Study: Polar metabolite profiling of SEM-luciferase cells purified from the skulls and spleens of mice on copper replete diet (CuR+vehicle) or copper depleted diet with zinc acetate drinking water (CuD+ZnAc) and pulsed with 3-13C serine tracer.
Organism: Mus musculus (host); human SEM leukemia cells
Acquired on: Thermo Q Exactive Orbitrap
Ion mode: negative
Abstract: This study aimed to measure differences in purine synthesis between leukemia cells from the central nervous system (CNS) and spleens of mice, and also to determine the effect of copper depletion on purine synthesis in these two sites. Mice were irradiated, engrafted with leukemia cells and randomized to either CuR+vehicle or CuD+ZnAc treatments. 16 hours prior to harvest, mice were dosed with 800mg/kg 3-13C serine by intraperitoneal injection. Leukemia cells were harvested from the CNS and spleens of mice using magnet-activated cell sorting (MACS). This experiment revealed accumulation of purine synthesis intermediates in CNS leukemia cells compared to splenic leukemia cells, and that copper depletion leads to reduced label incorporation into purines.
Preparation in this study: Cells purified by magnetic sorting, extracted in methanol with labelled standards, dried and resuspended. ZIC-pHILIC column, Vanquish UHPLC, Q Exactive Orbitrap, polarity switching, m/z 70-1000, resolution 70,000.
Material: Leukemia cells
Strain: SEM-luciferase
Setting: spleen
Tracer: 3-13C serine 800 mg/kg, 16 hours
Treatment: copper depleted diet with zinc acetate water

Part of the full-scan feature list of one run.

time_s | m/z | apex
428 | 289.996 | 9.9e6
433 | 154.015 | 5.8e6
434 | 96.970 | 9.7e6
437 | 142.999 | 1.7e7
437 | 319.049 | 4.9e6
437 | 339.058 | 4.0e6
439 | 309.047 | 8.4e6
439 | 337.042 | 4.8e6
440 | 96.970 | 1.1e7
440 | 87.009 | 7.5e6
440 | 281.052 | 6.1e6
441 | 289.038 | 4.0e6
447 | 145.007 | 4.3e6
447 | 92.928 | 4.0e6
448 | 144.967 | 3.7e6
449 | 145.008 | 1.3e7
449 | 87.009 | 1.2e7
450 | 255.048 | 1.7e7
450 | 161.010 | 4.2e6
451 | 145.015 | 1.8e9
451 | 115.004 | 5.5e7
451 | 180.991 | 2.4e7
451 | 291.037 | 1.5e7
451 | 214.997 | 6.9e6
451 | 71.014 | 4.8e6
451 | 144.007 | 3.7e6
454 | 145.009 | 1.2e7
454 | 145.010 | 8.0e6
457 | 87.009 | 1.1e7
459 | 278.999 | 4.7e6
459 | 391.034 | 3.9e6
460 | 87.009 | 1.2e7
460 | 231.052 | 4.9e6
460 | 163.074 | 4.3e6
460 | 182.010 | 4.2e6
460 | 118.051 | 3.7e6
462 | 176.028 | 9.1e7
462 | 226.997 | 8.0e7
462 | 142.999 | 3.6e7
462 | 208.986 | 1.8e7
462 | 96.970 | 1.2e7
462 | 175.017 | 7.4e6
462 | 175.033 | 7.4e6
463 | 129.020 | 2.3e7
463 | 292.073 | 1.1e7
463 | 242.080 | 1.0e7
463 | 226.013 | 4.7e6
463 | 183.007 | 3.6e6
464 | 341.074 | 8.4e6
464 | 98.967 | 5.8e6
464 | 195.051 | 3.5e6
465 | 165.041 | 2.5e8
465 | 311.063 | 5.4e6
466 | 394.966 | 2.4e8
466 | 306.986 | 2.8e7
466 | 197.808 | 2.3e7
466 | 162.840 | 1.8e7
466 | 195.811 | 1.8e7
466 | 160.842 | 1.7e7
466 | 96.970 | 1.6e7
466 | 325.185 | 1.4e7
466 | 199.805 | 1.1e7
466 | 311.170 | 1.1e7
466 | 365.054 | 9.2e6
466 | 339.201 | 7.2e6
466 | 337.059 | 5.9e6
466 | 363.039 | 4.9e6
466 | 132.868 | 4.8e6
466 | 364.992 | 4.2e6
466 | 309.064 | 4.1e6
466 | 297.154 | 3.6e6
467 | 339.075 | 2.4e7
467 | 338.079 | 5.9e6
470 | 331.073 | 1.5e7
470 | 334.077 | 7.4e6
471 | 349.059 | 8.6e6
471 | 169.014 | 3.7e6
472 | 255.993 | 4.5e6
473 | 128.036 | 4.7e6
474 | 168.013 | 1.5e7
474 | 265.057 | 5.7e6
474 | 249.026 | 4.4e6
474 | 339.059 | 3.8e6
475 | 94.981 | 7.9e6
476 | 232.984 | 3.9e6
478 | 245.031 | 9.2e6
480 | 346.057 | 4.0e6
482 | 375.039 | 1.3e7
483 | 191.020 | 4.3e7
483 | 119.035 | 4.6e6
485 | 367.053 | 3.1e7
487 | 374.043 | 7.8e6
488 | 124.008 | 4.3e7
488 | 300.040 | 2.4e7
488 | 257.982 | 1.5e7
488 | 322.022 | 7.1e6
488 | 391.034 | 6.7e6
488 | 570.999 | 4.7e6
489 | 175.031 | 5.6e7
489 | 175.016 | 5.5e7
